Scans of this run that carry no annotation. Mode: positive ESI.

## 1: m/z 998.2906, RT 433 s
149.0412 7
207.0331 7
221.0799 12
223.0629 9
266.9955 16
281.0522 39
295.1039 9
297.0844 16
341.0185 51
355.0706 137
371.1024 185
415.0329 9
429.0896 133
445.1240 102
503.1136 56
519.1422 25
579.5423 18
593.1496 10
651.1403 5
720.5442 13
720.5716 16
725.1748 11
810.6069 16
810.6469 10
921.6088 11
963.2509 95
998.2932 999

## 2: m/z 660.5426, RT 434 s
68.0574 13
105.0719 41
107.0824 33
159.1184 30
163.1459 31
175.1539 43
200.1432 57
269.2271 125
270.2258 79
271.2476 40
286.2294 102
287.2371 109
288.2403 14
337.2629 44
337.2782 120
338.2722 232
339.2864 608
340.2881 368
341.2944 371
359.2538 46
361.2616 31
362.2885 46
363.2791 77
625.5051 377
642.5159 20
643.5020 273
643.5306 263
660.5359 999

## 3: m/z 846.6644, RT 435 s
184.0730 145
788.6180 999

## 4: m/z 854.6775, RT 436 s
184.0714 109
219.1728 37
753.5676 14
788.6085 13
794.6239 16
796.6169 999
854.6727 282

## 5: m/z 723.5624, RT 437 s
254.2574 10
579.5456 14
580.5367 262
581.5390 206
582.5451 999
723.5648 775

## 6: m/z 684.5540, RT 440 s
147.1158 11
159.1171 11
175.1435 18
199.1461 20
203.1850 14
215.1779 15
217.1940 17
269.2258 30
287.2332 13
313.2543 36
335.2590 30
337.2696 97
339.2924 32
341.0111 22
341.0242 13
361.2773 61
363.2884 260
365.3043 18
365.3133 28
369.3538 19
387.2879 104
389.3015 28
411.3046 14
429.0972 16
624.3229 21
649.5211 205
667.5345 390
684.5610 999

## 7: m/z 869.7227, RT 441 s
184.0726 121
810.5563 10
811.6682 999

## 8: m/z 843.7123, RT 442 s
184.0724 208
660.5493 22
783.5218 13
783.6215 19
784.5213 46
784.5682 27
785.6528 999
786.5998 14
787.6087 93
833.6446 10

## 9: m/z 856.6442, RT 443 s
184.0724 122
673.5193 8
796.6310 36
797.5188 14
797.5600 7
797.6246 7
798.6352 518
853.9144 8
856.6442 999

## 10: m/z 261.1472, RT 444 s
98.9757 999
99.9789 197
140.0021 117
141.0034 351
159.0347 187
201.0709 490
242.9479 154
244.1859 154

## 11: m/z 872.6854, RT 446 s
184.0727 125
813.5697 12
814.6334 999

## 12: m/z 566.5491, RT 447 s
195.1008 12
224.2383 38
236.2372 313
241.1046 14
252.2694 15
254.2483 39
264.2683 250
282.2798 33
284.3020 12
465.3906 16
493.3884 46
493.4153 10
518.5228 31
530.5305 113
548.5419 999
549.4490 17
566.5490 283

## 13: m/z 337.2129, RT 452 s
57.0384 13
59.0616 999
67.0605 23
69.0735 25
81.0656 12
81.0732 20
95.0879 44
109.0942 18
109.1057 14
147.1182 16
175.1465 11
189.1594 18
245.2215 27
279.0973 76
337.2138 404

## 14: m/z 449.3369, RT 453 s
59.0622 493
81.0700 8
149.0329 21
162.9439 52
171.1424 11
222.0139 13
240.0167 7
262.2418 21
262.2517 46
410.3046 51
410.3194 13
419.3105 447
419.8062 71
419.8481 27
433.0851 18
449.3346 999

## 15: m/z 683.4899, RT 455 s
441.2087 18
442.2149 24
496.2619 13
496.2844 15
497.2730 70
498.2782 82
552.3380 21
553.3351 77
554.3376 122
609.3976 73
610.3978 239
665.4632 42
666.4637 999
683.4889 184

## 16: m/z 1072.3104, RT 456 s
221.0843 9
223.0615 8
266.9990 14
281.0507 43
297.0842 11
341.0158 48
355.0695 166
371.1026 147
415.0395 10
429.0892 104
445.1215 108
503.1074 46
519.1440 20
577.1296 10
799.2000 5
1037.2726 131
1072.3119 999

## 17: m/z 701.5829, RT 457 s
59.0640 554
184.0715 999
683.6023 838
684.5778 559

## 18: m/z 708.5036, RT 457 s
89.0745 10
184.0708 43
364.3073 40
495.2722 165
551.3423 100
567.5541 38
607.3830 26
663.4557 368
663.4776 55
708.5076 999

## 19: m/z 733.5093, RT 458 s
71.0601 91
121.0999 9
184.0718 236
185.0699 34
340.2905 123
341.2910 77
342.3165 31
394.2912 33
592.5709 41
592.6406 31
675.5325 22
733.5057 999

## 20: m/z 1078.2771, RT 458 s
357.0725 95
372.1017 97
374.1042 24
1043.2538 162
1078.2919 999

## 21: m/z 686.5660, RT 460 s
95.0852 10
149.0209 36
149.0301 9
201.1564 28
213.1688 11
215.1921 26
219.1701 11
229.1896 8
265.2524 20
279.1561 21
285.2253 8
291.2722 26
295.2496 9
313.2462 13
313.2603 63
337.2747 23
339.2909 222
361.2698 10
365.2957 14
387.2835 99
387.3039 68
391.2727 47
651.5298 84
651.5540 61
669.5404 287
669.5692 102
669.5926 13
686.5704 999

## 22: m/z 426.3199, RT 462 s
55.0577 7
86.0993 43
136.9304 32
162.9469 187
163.9509 12
222.0163 41
264.2712 218
264.2924 30
391.3934 73
417.3132 132
417.8094 57
426.3202 999

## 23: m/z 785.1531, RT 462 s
184.0727 999
185.0759 75
185.0908 37
186.0795 19
758.5834 38
760.5809 50
767.6329 38
767.6539 57
783.0782 38
783.1710 51

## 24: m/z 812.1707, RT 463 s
184.0726 999
185.0777 40
626.5966 48
627.5974 68
628.6005 186
629.5447 78
653.6021 61
750.5731 94
751.5802 113
752.5865 262
752.6168 50
753.5427 138
753.5884 150
776.6198 40
787.6783 264
788.6697 349
789.6935 44
809.6605 448
810.6608 355
812.1694 267

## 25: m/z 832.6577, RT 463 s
184.0729 71
185.0760 26
386.2724 10
612.5933 6
612.6157 6
612.6312 11
613.6138 13
630.6229 19
630.6470 10
649.5174 61
670.6431 48
691.6064 10
729.5078 7
729.5612 17
773.4904 45
773.5205 16
773.5499 18
774.6367 346
803.1091 7
803.1550 11
803.5971 7
814.6539 36
829.9041 18
832.6583 999

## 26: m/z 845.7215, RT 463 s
184.0728 152
787.5967 15
787.6710 999
845.7231 193

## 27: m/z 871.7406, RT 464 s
184.0724 144
811.6627 11
813.6865 999
871.7373 158

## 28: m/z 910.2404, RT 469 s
184.0726 73
185.0746 12
223.0646 13
266.9932 11
281.0413 11
281.0554 21
297.0811 14
341.0171 37
342.0079 14
343.0204 19
355.0734 71
356.0710 47
357.0659 69
371.1027 88
372.1010 39
373.1023 61
429.0903 42
430.0852 13
431.0748 29
445.1313 36
446.1221 15
447.1133 47
521.1530 15
850.6769 39
851.5905 12
851.6783 318
852.6790 720
910.2392 999

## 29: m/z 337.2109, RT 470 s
59.0629 999
67.0557 11
201.0449 25
279.1009 109
337.2115 501

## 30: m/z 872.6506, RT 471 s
184.0735 107
185.0746 14
689.5833 29
812.6882 16
813.5767 141
813.6853 73
814.6922 999
872.6561 828

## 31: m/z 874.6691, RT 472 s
125.0032 5
184.0737 122
185.0733 7
814.0959 6
815.5732 8
815.6084 9
815.6938 26
816.7000 348
874.6729 999

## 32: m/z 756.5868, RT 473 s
184.0740 39
322.3452 10
335.3255 9
337.2740 197
365.3083 11
420.3282 123
460.2832 14
483.3775 10
573.4910 13
615.5761 74
697.4766 5
756.5823 999

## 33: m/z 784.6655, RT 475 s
184.0730 320
219.1746 38
236.2385 51
264.2696 149
309.2809 24
340.3593 14
574.5990 20
586.5939 111
588.6118 27
601.5233 33
604.6044 421
622.6163 44
643.5850 17
643.6164 28
725.4885 24
725.5287 15
766.6561 999

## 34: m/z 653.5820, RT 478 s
59.0620 228
88.1173 11
263.2390 15
338.2721 17
355.2895 29
355.3321 17
356.3131 23
547.4656 28
576.5621 58
577.5798 88
595.6110 22
617.6132 15
618.5384 72
618.5641 11
635.6098 67
635.6389 15
653.5795 999

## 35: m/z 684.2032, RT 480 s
73.0482 6
147.0649 14
207.0324 24
221.0837 51
266.9984 22
281.0504 34
295.1008 12
324.9890 9
341.0185 184
355.0698 116
371.0990 5
400.9855 21
415.0337 5
429.0897 296
445.1196 7
489.0562 10
684.2047 999

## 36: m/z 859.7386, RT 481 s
184.0725 137
783.6890 18
801.6848 999
823.6713 13
859.7275 353

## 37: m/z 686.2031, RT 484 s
113.1318 11
149.0222 143
167.0319 53
205.0867 49
207.0321 16
221.0872 19
223.0806 10
261.1445 18
266.9973 14
279.1586 170
281.0458 20
283.0487 10
296.1858 11
341.0187 51
342.0189 51
343.0162 43
355.0731 38
356.0775 16
357.0695 48
391.2840 546
400.9951 10
402.9795 13
408.3297 11
429.0915 79
430.0832 59
431.0884 138
669.3423 13
686.2048 999

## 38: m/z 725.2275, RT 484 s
59.0620 15
165.0932 14
335.1241 11
335.1315 11
357.2009 10
413.2650 58
542.4984 48
552.3376 13
553.3370 18
609.3994 46
641.4559 14
643.5290 999
643.5859 14
643.6029 17
664.4600 11
665.4663 150
665.4988 37
666.4874 95
667.5013 21
725.2314 82

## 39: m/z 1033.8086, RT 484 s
413.2663 314
414.2650 13
642.5806 79
643.5274 999
1033.8108 578

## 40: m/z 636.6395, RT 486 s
59.0630 68
67.0537 6
88.1146 7
250.2551 15
252.2530 15
252.2698 15
264.2662 266
282.2796 71
337.2739 51
337.2915 10
339.2717 13
339.2860 53
339.3158 14
365.2564 7
600.5711 14
600.5978 14
600.6154 52
601.5039 41
601.5325 110
618.6210 553
618.6735 9
619.5134 49
619.5473 9
619.6000 37
619.6352 9
636.6357 999

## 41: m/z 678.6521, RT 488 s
59.0631 62
133.0869 7
177.1121 8
184.0757 5
247.2144 12
291.2180 14
305.2520 14
309.2860 10
311.2570 31
383.3218 6
405.3034 8
407.3073 16
407.3159 35
573.4839 19
580.5221 98
602.5583 24
620.6082 15
660.6425 48
661.4427 51
661.5328 10
661.6580 15
678.6558 999

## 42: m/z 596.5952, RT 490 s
225.1182 13
238.2509 20
246.2425 7
256.2683 28
268.2997 22
274.2711 44
284.2908 44
317.1119 8
340.3489 24
364.3738 25
560.5871 57
561.4976 42
561.5477 21
566.3920 52
566.4267 63
566.8951 52
578.5813 617
578.6174 134
579.5435 21
596.5957 999

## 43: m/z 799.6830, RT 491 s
184.0727 999
250.2398 58
264.2622 38
264.2784 83
265.2670 60
391.2918 72
594.6144 89
601.6172 54
603.6293 119
618.6170 65
619.6327 411
637.6299 55
658.6487 161
658.6718 36
685.4343 73
740.4749 48
740.5693 211
762.5892 36
781.6367 108
781.6813 913
781.7285 37
782.5681 139

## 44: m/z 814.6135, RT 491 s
184.0725 999
185.0767 125
673.6116 44
796.7050 46

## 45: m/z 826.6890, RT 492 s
184.0718 319
614.6192 12
632.6338 13
643.6204 11
654.6149 147
655.6310 27
767.6127 12
768.5869 16
778.6101 286
779.6051 58
815.6997 999
816.7035 197

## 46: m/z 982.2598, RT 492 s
207.0279 6
223.0631 6
266.9972 17
281.0525 34
297.0809 16
341.0160 36
355.0706 114
371.1009 146
429.0853 57
445.1181 98
503.1066 8
519.1368 15
521.1205 6
841.6028 6
900.6567 6
922.6717 9
982.2582 999

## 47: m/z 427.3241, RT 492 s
77.0378 16
105.0281 19
136.9324 7
149.0151 23
162.9427 108
162.9502 35
184.0778 25
185.1067 42
185.1221 117
222.0231 60
264.2660 155
265.2703 30
315.2552 33
409.3251 12
418.3166 176
418.3494 38
418.8316 13
427.3258 999

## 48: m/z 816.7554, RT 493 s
86.0977 16
124.9996 54
184.0726 999
185.0759 320
758.5705 20
798.6934 163
814.0964 72

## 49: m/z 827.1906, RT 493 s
125.0013 16
184.0735 530
185.0714 40
511.3864 11
632.6628 16
654.6209 163
655.6174 149
655.6489 12
656.6180 16
778.5670 46
778.6103 214
778.6665 13
779.6151 255
780.6202 31
797.6306 13
797.6962 22
798.1308 18
798.7090 22
815.6360 47
815.7096 960
816.7040 999
817.6766 26
817.7075 104
821.6909 27
827.1892 475

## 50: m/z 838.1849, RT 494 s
146.9814 12
633.6291 12
654.6180 373
655.6207 438
778.6085 588
779.6140 999
836.0073 19
838.1870 112

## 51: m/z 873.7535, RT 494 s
184.0731 144
797.6954 11
815.7023 999
873.7547 186

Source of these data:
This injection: run type: pooled QC; method: reversed-phase LC-MS QTOF positive mode
Project: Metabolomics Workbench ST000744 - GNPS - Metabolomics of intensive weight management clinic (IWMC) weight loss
